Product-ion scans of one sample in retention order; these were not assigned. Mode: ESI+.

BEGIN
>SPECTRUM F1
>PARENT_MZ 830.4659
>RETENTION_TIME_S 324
n	mz	relative abundance
1	197.0248	3
2	269.0932	3
3	269.9492	2
4	308.1527	3
5	425.1338	3
6	439.8329	3
7	452.2060	4
8	548.4824	2
9	552.2725	2
10	552.3391	3
11	646.3492	4
12	685.6198	2
13	707.3900	2
14	708.3530	5
15	713.3839	3
16	717.3815	3
17	717.8773	3
18	731.3925	7
19	744.7592	3
20	765.8768	2
21	799.4482	2
22	830.4666	100
END

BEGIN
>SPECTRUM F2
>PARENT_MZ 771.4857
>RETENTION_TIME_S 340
n	mz	relative abundance
1	155.0815	9
2	295.1226	11
3	375.2236	13
4	376.2272	15
5	393.2264	8
6	426.8289	9
7	445.2102	10
8	482.0106	10
9	497.3314	9
10	507.4573	9
11	560.9363	9
12	574.8940	9
13	591.2811	8
14	616.8666	10
15	652.9233	9
16	670.4104	9
17	693.8728	9
18	703.9219	9
19	704.8251	8
20	749.3231	10
21	769.6212	9
22	771.4849	100
END

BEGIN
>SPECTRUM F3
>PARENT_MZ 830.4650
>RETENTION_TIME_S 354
n	mz	relative abundance
1	175.0735	2
2	289.1647	2
3	290.8544	2
4	368.9249	2
5	452.2090	5
6	497.3140	3
7	536.2654	2
8	608.1686	2
9	646.3362	3
10	647.3578	9
11	708.3482	5
12	713.3741	7
13	714.3885	4
14	731.3973	4
15	732.4042	6
16	732.4498	2
17	743.4483	5
18	743.4921	3
19	744.4669	5
20	745.4727	3
21	828.5090	9
22	830.4681	100
END

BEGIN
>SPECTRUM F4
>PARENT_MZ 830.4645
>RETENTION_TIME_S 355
n	mz	relative abundance
1	288.1590	6
2	346.9091	2
3	452.2156	2
4	467.5191	2
5	519.3760	2
6	548.3002	2
7	646.3505	5
8	647.3673	6
9	649.2776	2
10	651.3433	2
11	692.3619	5
12	700.6946	2
13	708.3611	2
14	713.3922	2
15	731.3971	2
16	732.4072	4
17	743.4503	8
18	744.4582	3
19	817.7164	2
20	828.5089	10
21	828.7293	2
22	830.4661	100
END

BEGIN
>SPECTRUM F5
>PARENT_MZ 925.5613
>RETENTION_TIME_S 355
n	mz	relative abundance
1	120.0026	9
2	158.9770	10
3	341.9303	9
4	363.1717	10
5	388.0268	8
6	412.9074	11
7	420.3004	8
8	486.2829	9
9	639.4417	8
10	644.7520	11
11	719.5959	10
12	732.1212	9
13	768.4296	11
14	789.9822	42
15	826.5613	11
16	859.2110	9
17	874.0158	10
18	922.0118	100
19	923.0097	39
20	923.2665	10
21	924.0262	10
22	925.5593	66
END

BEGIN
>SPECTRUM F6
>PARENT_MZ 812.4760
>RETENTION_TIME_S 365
n	mz	relative abundance
1	162.0886	2
2	297.0681	2
3	311.3018	2
4	315.1657	2
5	331.1659	3
6	331.2014	5
7	333.2071	2
8	543.3060	3
9	559.3025	2
10	691.3563	2
11	693.4211	9
12	694.4243	5
13	707.4383	2
14	750.4664	4
15	751.4852	3
16	752.6671	2
17	768.4464	3
18	794.4644	3
19	809.3919	2
20	809.4899	5
21	810.4908	3
22	812.4770	100
END

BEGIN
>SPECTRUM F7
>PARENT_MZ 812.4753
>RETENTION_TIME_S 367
n	mz	relative abundance
1	228.0977	3
2	251.1218	3
3	293.1978	3
4	301.1779	4
5	315.1708	3
6	331.2018	7
7	421.1537	3
8	444.2482	6
9	445.2609	3
10	690.3606	3
11	691.3740	3
12	693.4138	4
13	694.4203	3
14	700.2104	3
15	712.4614	3
16	751.4707	3
17	768.4548	6
18	768.7721	3
19	795.4625	3
20	809.4882	5
21	810.5003	9
22	812.4778	100
END

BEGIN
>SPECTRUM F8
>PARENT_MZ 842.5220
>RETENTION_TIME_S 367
n	mz	relative abundance
1	127.1119	12
2	132.9692	7
3	293.2115	7
4	338.2054	8
5	431.2113	8
6	447.2545	7
7	456.6617	8
8	506.2929	8
9	516.3192	7
10	559.4862	9
11	618.7174	7
12	673.4141	7
13	721.3912	8
14	722.3483	7
15	740.4841	9
16	743.4537	7
17	757.4789	13
18	773.4696	7
19	784.7853	7
20	790.8350	7
21	828.2504	7
22	842.5226	100
END

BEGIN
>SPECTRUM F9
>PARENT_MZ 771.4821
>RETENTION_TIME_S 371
n	mz	relative abundance
1	171.0444	6
2	226.9479	6
3	252.1196	5
4	275.1343	7
5	305.2013	6
6	306.1861	11
7	352.1881	14
8	365.2027	6
9	387.1534	6
10	430.9391	7
11	503.2304	6
12	595.4804	5
13	626.3679	10
14	634.9261	5
15	648.2594	5
16	656.5605	8
17	701.2908	5
18	711.4252	6
19	737.4281	7
20	767.5522	9
21	769.4271	6
22	771.4871	100
END

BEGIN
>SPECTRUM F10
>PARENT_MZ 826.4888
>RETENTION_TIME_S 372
n	mz	relative abundance
1	155.0693	78
2	158.9647	75
3	220.9350	76
4	288.1424	67
5	288.1686	100
6	290.7631	67
7	301.1419	75
8	313.2751	71
9	374.1001	90
10	396.2005	81
11	401.2404	68
12	452.2144	84
13	471.2263	71
14	482.9294	67
15	531.0203	84
16	539.2452	81
17	547.0860	92
18	634.3796	86
19	646.3510	90
20	692.3700	71
21	713.3870	83
22	826.4991	70
END

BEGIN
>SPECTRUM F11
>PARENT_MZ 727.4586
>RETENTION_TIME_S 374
n	mz	relative abundance
1	184.1035	3
2	193.1584	3
3	200.0987	3
4	203.0684	3
5	226.9543	4
6	242.9284	3
7	381.3366	3
8	401.1834	3
9	458.8716	3
10	481.7752	3
11	501.9897	3
12	531.1163	4
13	556.7686	3
14	573.3258	4
15	603.3002	3
16	612.3450	5
17	622.7734	4
18	672.9127	3
19	673.3723	4
20	693.8788	3
21	725.4438	5
22	727.4587	100
END

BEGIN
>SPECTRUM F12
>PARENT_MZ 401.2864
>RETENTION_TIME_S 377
n	mz	relative abundance
1	135.0034	8
2	165.0259	6
3	185.1099	9
4	186.9253	8
5	198.8788	9
6	231.9975	6
7	252.1384	6
8	283.2606	5
9	286.3142	6
10	288.9334	6
11	289.2108	6
12	301.1377	5
13	302.1527	7
14	308.3279	8
15	338.0262	7
16	345.2248	6
17	359.0874	6
18	383.1927	9
19	383.7462	9
20	399.2525	7
21	399.3024	6
22	401.2864	100
END

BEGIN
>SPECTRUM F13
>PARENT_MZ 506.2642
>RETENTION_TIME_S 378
n	mz	relative abundance
1	117.0710	6
2	138.0903	9
3	142.0582	5
4	160.0806	7
5	164.1069	11
6	168.1003	5
7	192.1048	11
8	197.1341	6
9	210.1116	5
10	286.2232	5
11	295.1914	6
12	306.8549	6
13	323.2120	6
14	404.2387	5
15	412.1639	5
16	421.2232	5
17	422.0692	5
18	433.2429	6
19	434.2363	5
20	440.1466	5
21	504.3514	6
22	506.2650	100
END

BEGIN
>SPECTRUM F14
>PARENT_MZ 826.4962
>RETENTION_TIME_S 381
n	mz	relative abundance
1	263.1722	21
2	309.2097	23
3	331.2008	22
4	352.1673	32
5	353.1453	25
6	452.2212	43
7	470.2244	24
8	538.2438	30
9	563.4579	25
10	626.3606	27
11	646.3436	45
12	651.3514	23
13	692.3539	25
14	694.3678	21
15	707.4189	41
16	714.3669	29
17	714.4211	22
18	731.3997	29
19	732.4252	23
20	735.5409	23
21	822.5571	22
22	826.4923	100
END

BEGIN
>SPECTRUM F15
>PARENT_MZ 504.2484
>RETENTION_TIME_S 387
n	mz	relative abundance
1	58.9471	16
2	133.0701	15
3	133.0862	20
4	147.0879	18
5	155.0663	15
6	156.0745	28
7	218.0765	19
8	253.1316	16
9	257.9737	17
10	258.9624	16
11	311.2000	14
12	315.1798	19
13	321.1400	15
14	359.2116	16
15	363.2324	14
16	381.2052	18
17	381.2510	17
18	408.6560	16
19	447.2352	21
20	467.3428	17
21	500.5504	16
22	504.2487	100
END

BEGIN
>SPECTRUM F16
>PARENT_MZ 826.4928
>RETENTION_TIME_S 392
n	mz	relative abundance
1	101.1151	1
2	226.9567	1
3	347.1872	1
4	448.2421	2
5	452.2116	2
6	549.3671	1
7	646.3474	1
8	647.3396	1
9	688.4296	1
10	704.3839	3
11	705.3840	1
12	707.4344	7
13	708.4434	2
14	709.4225	1
15	713.4034	1
16	725.4686	1
17	764.4915	2
18	766.5098	1
19	782.4753	2
20	783.4774	1
21	809.4855	1
22	826.4933	100
END

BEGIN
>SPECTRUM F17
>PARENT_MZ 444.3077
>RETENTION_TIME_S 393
n	mz	relative abundance
1	194.8354	7
2	301.2123	7
3	313.8915	7
4	315.1853	5
5	317.1828	7
6	331.2182	7
7	333.1334	7
8	346.2644	7
9	377.7036	12
10	383.1613	7
11	407.9844	6
12	419.0732	8
13	424.2264	17
14	424.7226	9
15	444.3070	100
END

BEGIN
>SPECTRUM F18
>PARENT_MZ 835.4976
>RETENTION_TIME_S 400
n	mz	relative abundance
1	200.1464	8
2	217.9218	7
3	252.1129	9
4	256.1644	7
5	294.0059	9
6	317.2127	8
7	438.2027	7
8	452.2143	12
9	459.1911	8
10	478.3606	9
11	603.3635	8
12	637.7166	8
13	648.3455	14
14	709.3725	12
15	715.4172	8
16	733.3879	12
17	816.5428	8
18	823.0917	8
19	831.4707	100
20	832.4731	61
21	833.4808	32
22	835.5072	32
END

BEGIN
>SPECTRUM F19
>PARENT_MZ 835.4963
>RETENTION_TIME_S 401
n	mz	relative abundance
1	194.1887	6
2	269.0967	6
3	323.2298	18
4	341.2057	6
5	452.2125	7
6	453.2196	8
7	495.3764	6
8	543.3817	10
9	552.2612	7
10	637.4503	6
11	648.3508	6
12	650.3682	6
13	693.3801	6
14	704.1389	6
15	710.3600	9
16	715.4037	7
17	787.1115	7
18	816.5255	10
19	831.4680	61
20	832.4744	100
21	833.4802	38
22	835.4982	35
END

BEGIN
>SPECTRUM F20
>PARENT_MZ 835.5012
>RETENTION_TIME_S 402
n	mz	relative abundance
1	203.1443	12
2	289.1666	6
3	452.2160	7
4	453.2654	6
5	454.2378	9
6	470.2234	6
7	539.2606	8
8	647.3494	8
9	648.3552	8
10	653.3358	6
11	693.3657	6
12	710.3631	6
13	715.4016	9
14	732.4186	7
15	736.4300	7
16	749.7431	6
17	763.4999	6
18	816.5292	8
19	831.4683	100
20	832.4763	86
21	833.4746	37
22	835.5056	28
END

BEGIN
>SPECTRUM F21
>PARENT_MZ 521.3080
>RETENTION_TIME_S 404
n	mz	relative abundance
1	185.1120	7
2	229.2139	6
3	239.2341	6
4	260.0845	7
5	278.8869	8
6	288.9163	10
7	328.2151	7
8	331.8777	6
9	336.9254	6
10	351.2633	6
11	392.1816	7
12	424.2305	7
13	431.7154	6
14	443.1661	6
15	459.8610	5
16	463.2901	5
17	482.2251	6
18	482.2863	7
19	485.7540	6
20	498.4982	8
21	519.3702	9
22	521.3075	100
END

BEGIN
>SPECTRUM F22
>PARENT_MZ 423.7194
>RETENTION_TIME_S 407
n	mz	relative abundance
1	108.0815	3
2	200.1073	3
3	213.1073	7
4	258.1147	4
5	267.0832	4
6	288.9203	9
7	297.0923	8
8	315.0897	4
9	317.1420	4
10	321.0833	4
11	339.1945	4
12	351.0698	4
13	356.1503	5
14	361.2820	4
15	373.2115	5
16	374.1887	4
17	375.6916	3
18	404.6672	4
19	409.3447	4
20	417.2092	5
21	422.1021	4
22	423.7197	100
END

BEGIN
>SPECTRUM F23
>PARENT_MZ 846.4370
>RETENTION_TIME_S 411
n	mz	relative abundance
1	158.9622	8
2	270.9809	8
3	288.9248	10
4	346.2798	9
5	388.2509	7
6	402.9917	8
7	405.0358	7
8	406.2303	7
9	428.2620	9
10	499.0428	9
11	548.3765	8
12	641.4070	7
13	662.3309	11
14	675.7870	8
15	686.7944	7
16	713.3718	8
17	736.8796	8
18	763.5068	8
19	770.8602	10
20	843.5193	11
21	844.4870	41
22	846.4370	100
END

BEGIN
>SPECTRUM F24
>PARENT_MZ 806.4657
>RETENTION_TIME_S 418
n	mz	relative abundance
1	133.9807	7
2	155.1360	7
3	243.0259	6
4	246.1180	9
5	255.9765	7
6	260.9582	6
7	331.1985	7
8	392.9661	7
9	412.8506	6
10	438.3068	8
11	444.2494	18
12	482.7363	6
13	681.4523	8
14	689.3958	9
15	690.2030	7
16	706.8769	8
17	707.3830	9
18	742.5073	6
19	762.2299	6
20	765.6954	7
21	803.3811	6
22	806.4669	100
END

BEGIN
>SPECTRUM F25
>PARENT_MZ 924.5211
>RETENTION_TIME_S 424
n	mz	relative abundance
1	343.2232	7
2	371.1722	7
3	379.9308	7
4	391.2086	7
5	464.1814	8
6	545.9501	7
7	565.9623	13
8	567.2516	7
9	582.9485	7
10	635.7279	8
11	677.9791	11
12	698.8572	8
13	727.3309	7
14	760.7911	7
15	771.4878	10
16	790.0084	16
17	795.1161	7
18	843.3934	10
19	856.5383	23
20	857.5264	12
21	922.0095	100
22	924.5306	9
END

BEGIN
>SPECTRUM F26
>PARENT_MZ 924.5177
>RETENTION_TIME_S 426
n	mz	relative abundance
1	313.1795	7
2	565.2908	6
3	602.5667	6
4	657.1562	6
5	661.3719	7
6	661.8787	6
7	677.9769	6
8	702.7873	6
9	741.4067	6
10	746.4114	9
11	789.9828	8
12	791.0076	6
13	807.2610	6
14	812.7609	7
15	851.2312	7
16	852.2651	8
17	856.5406	8
18	858.5358	8
19	874.0742	6
20	921.4709	6
21	922.0090	100
22	923.0101	24
END

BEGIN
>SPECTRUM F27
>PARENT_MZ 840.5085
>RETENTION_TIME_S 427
n	mz	relative abundance
1	324.2397	16
2	331.9322	19
3	334.1804	17
4	344.1642	17
5	466.2765	24
6	519.2991	16
7	528.1392	18
8	529.7733	18
9	563.3970	16
10	566.9012	17
11	597.3221	23
12	598.3245	16
13	655.8055	16
14	702.7457	18
15	707.3802	20
16	708.6671	18
17	713.3710	31
18	738.2786	19
19	779.5032	22
20	793.1368	18
21	836.5128	16
22	840.5105	100
END

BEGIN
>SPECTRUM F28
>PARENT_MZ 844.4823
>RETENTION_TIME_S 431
n	mz	relative abundance
1	145.0004	2
2	375.1671	3
3	466.2148	4
4	467.2246	3
5	472.2218	2
6	473.2906	2
7	535.2468	2
8	566.2573	2
9	575.2816	3
10	583.4539	2
11	647.3400	3
12	699.1948	2
13	714.3893	3
14	723.3771	2
15	731.4105	6
16	732.3932	4
17	739.7506	2
18	752.7550	2
19	793.0645	3
20	829.6432	2
21	842.5624	3
22	844.4829	100
END

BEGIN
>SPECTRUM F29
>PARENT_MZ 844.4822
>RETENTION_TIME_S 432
n	mz	relative abundance
1	163.1469	3
2	226.9526	4
3	285.1635	4
4	288.1624	4
5	311.9236	3
6	353.1363	3
7	466.2386	5
8	472.9656	3
9	484.2639	3
10	518.4694	3
11	567.3254	3
12	643.2017	4
13	648.3587	3
14	660.3646	8
15	661.3646	4
16	717.4356	3
17	726.1992	4
18	727.4039	4
19	745.4359	3
20	752.7817	3
21	799.4997	3
22	844.4812	100
END

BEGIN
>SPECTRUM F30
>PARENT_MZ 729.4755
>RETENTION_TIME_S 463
n	mz	relative abundance
1	234.1093	3
2	292.1946	5
3	305.8693	3
4	337.1270	3
5	386.2494	3
6	387.2604	3
7	433.2845	3
8	551.5032	3
9	612.3779	3
10	616.3936	30
11	617.3967	13
12	618.4027	7
13	630.4258	3
14	651.0291	3
15	685.4819	4
16	686.7679	3
17	694.9597	4
18	705.6932	3
19	709.4360	3
20	727.3372	3
21	727.5076	3
22	729.4749	100
END

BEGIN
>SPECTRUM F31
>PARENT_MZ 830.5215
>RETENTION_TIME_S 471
n	mz	relative abundance
1	158.9673	6
2	226.9526	6
3	238.9485	6
4	242.9304	6
5	263.2336	6
6	325.2373	6
7	356.8964	6
8	419.3838	6
9	424.1208	6
10	492.8869	6
11	567.3953	7
12	627.9604	6
13	639.3073	7
14	639.3928	8
15	670.7166	6
16	704.3677	7
17	711.4752	8
18	712.4451	6
19	768.5528	6
20	814.5378	6
21	827.7043	6
22	830.5233	100
END

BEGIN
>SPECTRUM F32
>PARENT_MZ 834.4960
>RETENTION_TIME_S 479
n	mz	relative abundance
1	98.9794	1
2	150.0135	1
3	158.9623	1
4	218.9283	1
5	285.1709	1
6	288.9242	1
7	301.1716	1
8	349.1635	1
9	452.2152	3
10	453.2230	2
11	470.2201	2
12	609.2946	1
13	650.3745	5
14	651.3755	3
15	655.8018	1
16	688.4127	1
17	692.3610	2
18	708.3527	3
19	717.4110	2
20	735.4335	5
21	736.4396	2
22	834.5010	100
END

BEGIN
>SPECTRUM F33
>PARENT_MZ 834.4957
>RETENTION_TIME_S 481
n	mz	relative abundance
1	226.9494	5
2	270.9841	2
3	291.1400	2
4	387.3258	2
5	420.8846	2
6	452.2147	3
7	453.2067	2
8	552.2673	2
9	560.8691	2
10	650.3801	6
11	651.3755	2
12	652.3806	3
13	693.3489	4
14	696.8229	2
15	708.3562	2
16	717.4117	4
17	718.4333	5
18	734.4155	3
19	735.4274	4
20	736.4241	3
21	830.5103	3
22	834.4985	100
END

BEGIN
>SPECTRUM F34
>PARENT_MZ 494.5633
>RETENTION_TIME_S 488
n	mz	relative abundance
1	158.9697	8
2	182.0410	10
3	183.0763	10
4	221.1363	9
5	226.9520	7
6	236.1111	8
7	257.2043	8
8	279.8953	8
9	288.9220	12
10	357.1406	8
11	410.1587	8
12	424.8868	8
13	468.3680	8
14	492.5552	9
15	492.9087	8
16	494.5675	100
END

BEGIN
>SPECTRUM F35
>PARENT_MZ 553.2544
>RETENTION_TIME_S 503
n	mz	relative abundance
1	270.9773	3
2	385.3539	3
3	387.2746	4
4	419.1791	7
5	436.9083	4
6	443.2710	4
7	449.2409	3
8	466.2550	4
9	470.8300	4
10	496.8661	4
11	528.4686	4
12	548.2314	4
13	549.2617	4
14	550.2463	3
15	550.3116	3
16	550.3817	4
17	550.6307	8
18	551.3453	4
19	551.5074	5
20	553.2557	100
END

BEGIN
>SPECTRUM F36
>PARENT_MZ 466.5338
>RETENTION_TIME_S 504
n	mz	relative abundance
1	208.9901	8
2	211.0982	9
3	213.1129	10
4	220.9260	10
5	308.1426	8
6	340.1773	10
7	355.2133	7
8	411.3238	7
9	417.1891	7
10	428.3520	10
11	430.3025	8
12	463.2260	8
13	463.2946	8
14	464.3091	8
15	466.5332	100
END

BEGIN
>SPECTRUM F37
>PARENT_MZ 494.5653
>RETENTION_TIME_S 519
n	mz	relative abundance
1	47.9749	4
2	156.9859	5
3	175.1236	4
4	177.1230	6
5	226.9496	11
6	236.1445	5
7	242.2930	4
8	270.3160	6
9	284.9922	4
10	288.9212	14
11	290.9395	5
12	293.8730	5
13	310.9193	4
14	376.8418	4
15	386.8596	4
16	391.0200	4
17	413.8140	5
18	422.3268	4
19	438.2322	4
20	469.2638	5
21	486.8646	4
22	494.5667	100
END

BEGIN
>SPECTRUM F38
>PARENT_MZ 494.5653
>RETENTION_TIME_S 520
n	mz	relative abundance
1	178.1655	5
2	226.9498	6
3	226.9746	4
4	233.1175	4
5	242.2791	3
6	270.3259	3
7	273.1210	3
8	288.9194	9
9	294.9422	4
10	299.8050	3
11	330.1726	3
12	362.9521	4
13	363.1796	3
14	365.1431	3
15	394.1551	3
16	421.4318	3
17	424.8952	3
18	457.2660	3
19	464.2806	3
20	465.3147	4
21	492.7847	4
22	494.5655	100
END

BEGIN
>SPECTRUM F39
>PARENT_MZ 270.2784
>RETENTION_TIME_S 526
n	mz	relative abundance
1	59.9045	3
2	108.1394	3
3	111.0437	3
4	117.8518	4
5	124.1164	4
6	149.1371	3
7	158.9624	3
8	173.0256	3
9	185.1013	4
10	223.2037	4
11	232.1309	5
12	234.1730	4
13	235.2005	4
14	266.1375	3
15	270.2792	100
END

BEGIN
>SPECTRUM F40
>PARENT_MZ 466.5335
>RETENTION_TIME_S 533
n	mz	relative abundance
1	158.9633	3
2	267.1936	3
3	300.9638	3
4	322.1288	3
5	327.2101	4
6	346.8647	4
7	370.1647	4
8	396.2240	4
9	418.6986	5
10	463.1747	3
11	463.2783	4
12	463.7745	4
13	464.2921	2
14	464.3447	5
15	464.4348	3
16	466.5319	100
END

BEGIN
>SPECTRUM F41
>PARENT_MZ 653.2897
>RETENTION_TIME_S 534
n	mz	relative abundance
1	323.1118	11
2	440.1925	15
3	453.8675	11
4	465.2372	18
5	477.5604	12
6	479.2489	34
7	480.2488	25
8	491.2003	17
9	493.2477	26
10	494.2669	15
11	503.2332	14
12	520.2410	12
13	523.2299	28
14	537.2510	29
15	538.2477	11
16	548.2382	12
17	551.2731	17
18	552.2729	52
19	553.2723	30
20	573.0876	11
21	579.2609	11
22	653.2963	100
END

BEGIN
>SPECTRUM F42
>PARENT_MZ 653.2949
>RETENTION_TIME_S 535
n	mz	relative abundance
1	283.1427	3
2	336.9291	4
3	439.2449	3
4	465.2259	5
5	466.2180	4
6	475.2306	5
7	479.2437	13
8	480.2477	7
9	481.2567	3
10	493.2534	8
11	494.2597	7
12	524.2313	7
13	537.2455	7
14	538.2424	6
15	547.2277	8
16	551.2612	10
17	552.2725	26
18	553.2791	23
19	554.2742	5
20	579.2703	8
21	622.2543	3
22	653.2963	100
END

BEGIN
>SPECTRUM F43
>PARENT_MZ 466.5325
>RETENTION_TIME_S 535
n	mz	relative abundance
1	109.1018	6
2	162.0962	6
3	194.9382	6
4	242.2816	6
5	243.2820	6
6	243.9483	9
7	288.9163	7
8	326.7569	6
9	436.1721	7
10	437.1785	7
11	441.2200	5
12	449.3757	9
13	463.2815	6
14	464.3287	6
15	464.4474	6
16	464.4894	4
17	466.5301	100
END

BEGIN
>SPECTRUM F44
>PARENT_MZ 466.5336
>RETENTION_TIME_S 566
n	mz	relative abundance
1	135.0567	3
2	144.9742	3
3	166.0913	3
4	171.1383	2
5	197.7775	3
6	207.7895	3
7	271.3087	4
8	288.9168	3
9	314.8391	3
10	330.9110	2
11	331.2115	3
12	343.2312	3
13	359.1632	2
14	397.2909	3
15	400.1880	3
16	401.1600	3
17	406.4149	2
18	463.2573	2
19	464.1808	3
20	464.2536	4
21	464.3453	3
22	466.5338	100
END

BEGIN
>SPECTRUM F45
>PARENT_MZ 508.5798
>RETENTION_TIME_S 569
n	mz	relative abundance
1	115.0769	6
2	175.9673	6
3	226.9507	11
4	256.2951	6
5	282.3249	7
6	284.2945	7
7	288.9146	7
8	292.9218	7
9	296.3275	7
10	297.9742	6
11	339.2234	6
12	371.1634	7
13	417.1686	7
14	442.8665	5
15	444.1512	7
16	449.3546	7
17	449.7915	6
18	501.9940	8
19	506.2887	8
20	506.5698	4
21	508.5806	100
END

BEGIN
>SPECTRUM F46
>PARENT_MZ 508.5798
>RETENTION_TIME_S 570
n	mz	relative abundance
1	116.1061	7
2	135.0982	7
3	217.9543	7
4	226.9478	8
5	239.2435	6
6	270.3076	8
7	283.2680	6
8	285.2981	8
9	288.1761	8
10	288.9266	6
11	306.8967	6
12	330.7513	8
13	371.1571	6
14	373.1566	6
15	395.1868	6
16	412.7459	8
17	426.9898	6
18	439.1414	7
19	452.3044	6
20	476.6693	6
21	505.3172	11
22	508.5823	100
END

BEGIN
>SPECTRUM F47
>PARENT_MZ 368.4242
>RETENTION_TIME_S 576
n	mz	relative abundance
1	137.1277	7
2	151.0855	8
3	177.0676	8
4	235.0757	6
5	236.9346	6
6	240.9059	6
7	252.8756	7
8	259.8668	6
9	277.0890	7
10	301.1197	5
11	302.2225	5
12	306.9111	5
13	318.2476	6
14	326.0381	7
15	327.2646	7
16	341.1917	6
17	348.3314	6
18	349.2043	8
19	350.3917	5
20	362.1907	9
21	366.1519	6
22	368.4262	100
END

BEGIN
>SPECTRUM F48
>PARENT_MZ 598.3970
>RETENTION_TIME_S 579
n	mz	relative abundance
1	153.0534	8
2	157.0881	10
3	158.9653	10
4	215.1339	11
5	226.9513	28
6	232.1292	8
7	259.2891	11
8	263.1134	8
9	407.3092	8
10	430.9137	13
11	513.1898	9
12	530.8408	9
13	540.1714	10
14	547.2343	9
15	553.5749	11
16	588.4111	13
17	595.3824	8
18	595.4650	8
19	595.7274	12
20	595.9127	10
21	596.3716	13
22	598.3984	100
END

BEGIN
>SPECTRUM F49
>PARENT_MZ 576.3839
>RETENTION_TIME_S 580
n	mz	relative abundance
1	188.1078	7
2	218.9247	7
3	226.9524	7
4	237.1178	6
5	306.9103	7
6	336.9252	8
7	409.3158	6
8	412.2523	5
9	424.9109	11
10	442.8672	7
11	480.2645	6
12	500.7771	6
13	531.0791	7
14	542.8619	7
15	565.3967	7
16	573.3398	6
17	573.4011	28
18	573.5016	6
19	573.9022	7
20	574.4011	12
21	574.5430	7
22	576.3829	100
END

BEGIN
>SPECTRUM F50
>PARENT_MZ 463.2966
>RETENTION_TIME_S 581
n	mz	relative abundance
1	158.9641	59
2	197.1003	75
3	207.0352	73
4	214.1859	73
5	225.1104	84
6	226.9505	77
7	270.2404	70
8	271.1343	100
9	338.1721	79
10	357.8020	64
11	360.2267	62
12	383.2468	73
13	392.7688	73
14	424.8289	71
15	428.2281	61
16	428.3228	68
17	442.1483	66
18	446.8771	70
19	460.1583	64
20	460.2961	68
21	461.1553	86
22	461.3000	80
END

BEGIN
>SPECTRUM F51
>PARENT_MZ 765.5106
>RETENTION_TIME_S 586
n	mz	relative abundance
1	107.0824	6
2	158.9630	8
3	226.9513	9
4	237.2254	6
5	242.9267	7
6	270.3161	6
7	311.2552	7
8	336.9221	6
9	350.2051	6
10	363.2213	7
11	376.8651	6
12	430.9107	11
13	495.2899	14
14	496.2949	8
15	498.9011	8
16	511.2841	6
17	512.2918	9
18	560.8666	7
19	566.9044	9
20	762.4288	6
21	763.4973	34
22	765.5131	100
END

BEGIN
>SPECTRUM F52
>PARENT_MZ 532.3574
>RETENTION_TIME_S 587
n	mz	relative abundance
1	125.8451	10
2	185.8846	8
3	294.9349	8
4	329.2451	9
5	351.6962	10
6	396.7470	9
7	417.2338	7
8	451.1749	8
9	463.2174	8
10	464.3644	8
11	465.2188	14
12	481.2729	7
13	498.3133	7
14	514.7917	7
15	521.3693	14
16	521.8804	8
17	529.0955	8
18	529.3793	12
19	529.8649	8
20	530.3821	9
21	530.5249	55
22	532.3599	100
END

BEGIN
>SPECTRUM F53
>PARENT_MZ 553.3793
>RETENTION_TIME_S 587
n	mz	relative abundance
1	176.9402	6
2	195.0689	7
3	270.3094	6
4	271.1575	6
5	274.1380	6
6	285.3249	7
7	294.3166	8
8	314.1314	7
9	329.2400	6
10	430.9302	10
11	478.3304	7
12	492.5521	8
13	508.5523	6
14	511.1227	6
15	519.3262	8
16	542.8902	8
17	543.3819	7
18	550.6286	33
19	550.8977	7
20	551.3422	15
21	551.6292	27
22	553.3815	100
END

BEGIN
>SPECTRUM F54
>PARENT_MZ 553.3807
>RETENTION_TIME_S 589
n	mz	relative abundance
1	184.0900	8
2	216.9213	8
3	226.9523	7
4	254.1367	7
5	273.1932	7
6	298.2685	10
7	317.3247	7
8	362.9254	9
9	391.2601	10
10	470.1869	7
11	489.1745	7
12	492.5479	8
13	508.5515	9
14	518.3246	8
15	533.5823	7
16	543.3861	7
17	543.8832	11
18	550.6265	22
19	551.0403	7
20	551.3215	24
21	551.6337	16
22	553.3807	100
END

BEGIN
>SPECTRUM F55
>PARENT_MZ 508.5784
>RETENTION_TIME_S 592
n	mz	relative abundance
1	133.0886	5
2	210.1137	4
3	216.8920	4
4	226.9523	4
5	242.2871	4
6	254.2856	4
7	256.2663	7
8	257.2711	5
9	282.3209	5
10	284.3016	5
11	286.3209	5
12	301.2021	4
13	304.9787	5
14	306.8905	4
15	373.2113	5
16	467.1581	4
17	472.7668	4
18	492.5504	4
19	499.5893	6
20	501.3881	5
21	503.7259	5
22	508.5785	100
END

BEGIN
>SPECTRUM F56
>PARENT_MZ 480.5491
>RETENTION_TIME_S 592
n	mz	relative abundance
1	196.1266	6
2	215.0436	6
3	256.2697	7
4	256.3048	6
5	303.0910	8
6	307.1130	8
7	317.2184	8
8	334.1841	7
9	340.2214	6
10	411.1100	7
11	442.2995	7
12	443.2376	7
13	462.9992	7
14	478.2914	10
15	478.5395	7
16	480.5493	100
END

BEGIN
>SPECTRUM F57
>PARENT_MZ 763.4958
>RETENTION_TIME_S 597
n	mz	relative abundance
1	175.1290	2
2	177.1152	2
3	219.2079	2
4	226.9525	5
5	239.1144	2
6	243.0872	2
7	263.1235	2
8	288.9234	2
9	291.1917	6
10	311.2564	2
11	314.1388	2
12	352.8471	2
13	410.9005	2
14	492.8799	2
15	495.2928	16
16	496.2999	8
17	497.3194	2
18	509.2700	3
19	510.2704	3
20	511.2911	3
21	760.9680	2
22	763.4966	100
END

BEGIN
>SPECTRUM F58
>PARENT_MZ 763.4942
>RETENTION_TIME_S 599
n	mz	relative abundance
1	184.0766	5
2	191.1447	3
3	226.9489	5
4	235.1311	4
5	325.2548	3
6	399.2566	3
7	442.8063	3
8	442.8859	3
9	473.3167	3
10	475.3061	3
11	495.2919	18
12	496.2914	4
13	497.2978	5
14	498.3181	3
15	509.2733	9
16	509.6034	3
17	522.6066	5
18	534.2493	3
19	584.6179	3
20	626.9875	3
21	761.3948	4
22	763.4964	100
END

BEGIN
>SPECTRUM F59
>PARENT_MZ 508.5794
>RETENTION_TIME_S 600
n	mz	relative abundance
1	212.1554	4
2	242.2792	3
3	254.2822	3
4	256.2731	4
5	284.2706	3
6	286.3177	4
7	287.1940	4
8	288.9301	4
9	298.1602	3
10	323.2337	3
11	371.1686	4
12	374.8858	3
13	439.1621	3
14	441.3502	5
15	442.1994	3
16	464.3408	3
17	464.6754	3
18	471.6599	3
19	495.7980	3
20	506.2159	3
21	506.2799	3
22	508.5802	100
END

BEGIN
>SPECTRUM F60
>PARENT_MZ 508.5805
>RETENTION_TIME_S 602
n	mz	relative abundance
1	102.0981	4
2	214.0087	3
3	226.9497	8
4	240.2727	3
5	244.8881	3
6	256.2640	3
7	256.3000	3
8	270.3159	5
9	271.3210	3
10	284.3139	3
11	306.8951	5
12	322.2930	3
13	371.1647	3
14	379.1478	4
15	429.1432	3
16	450.8917	3
17	454.1600	3
18	456.5340	4
19	488.9570	3
20	492.5551	5
21	506.5683	3
22	508.5809	100
END

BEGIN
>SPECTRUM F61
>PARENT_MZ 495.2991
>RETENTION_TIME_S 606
n	mz	relative abundance
1	158.9672	1
2	226.9512	8
3	243.3025	1
4	261.2608	1
5	262.2558	1
6	274.7878	2
7	286.0281	1
8	288.9277	2
9	300.1808	2
10	309.9411	1
11	362.9357	2
12	378.9388	2
13	400.6576	1
14	404.8674	2
15	430.9140	2
16	443.8078	2
17	449.4985	2
18	463.4491	2
19	489.8027	2
20	492.5544	3
21	493.3099	3
22	495.3000	100
END

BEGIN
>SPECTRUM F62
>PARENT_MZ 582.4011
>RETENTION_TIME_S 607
n	mz	relative abundance
1	133.9855	10
2	153.1252	9
3	165.1308	9
4	205.2068	10
5	226.9456	10
6	235.1823	10
7	238.9051	10
8	240.3006	10
9	245.1094	11
10	311.2545	15
11	430.8934	14
12	444.8650	10
13	456.8788	9
14	492.5450	10
15	511.4111	9
16	561.4504	17
17	562.4493	21
18	579.3539	21
19	579.5103	20
20	579.9116	13
21	580.4341	10
22	582.4042	100
END

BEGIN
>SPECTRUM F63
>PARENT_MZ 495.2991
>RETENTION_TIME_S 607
n	mz	relative abundance
1	60.9287	2
2	119.8373	2
3	158.9610	3
4	226.9501	12
5	242.2804	3
6	255.2804	2
7	282.3115	2
8	294.9386	2
9	301.1717	2
10	335.0368	2
11	361.0110	3
12	364.2240	3
13	431.1255	2
14	446.1428	2
15	447.8384	2
16	471.9546	3
17	491.8582	2
18	492.2997	2
19	492.5497	3
20	492.5956	2
21	493.3224	2
22	495.3013	100
END

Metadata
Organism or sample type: Cyanobacteria
Instrument: maXis
Preparation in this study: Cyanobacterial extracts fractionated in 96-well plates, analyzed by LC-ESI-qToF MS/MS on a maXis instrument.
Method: LC-ESI-qToF MS/MS, maXis
Data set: Cyanobacteria
Accession: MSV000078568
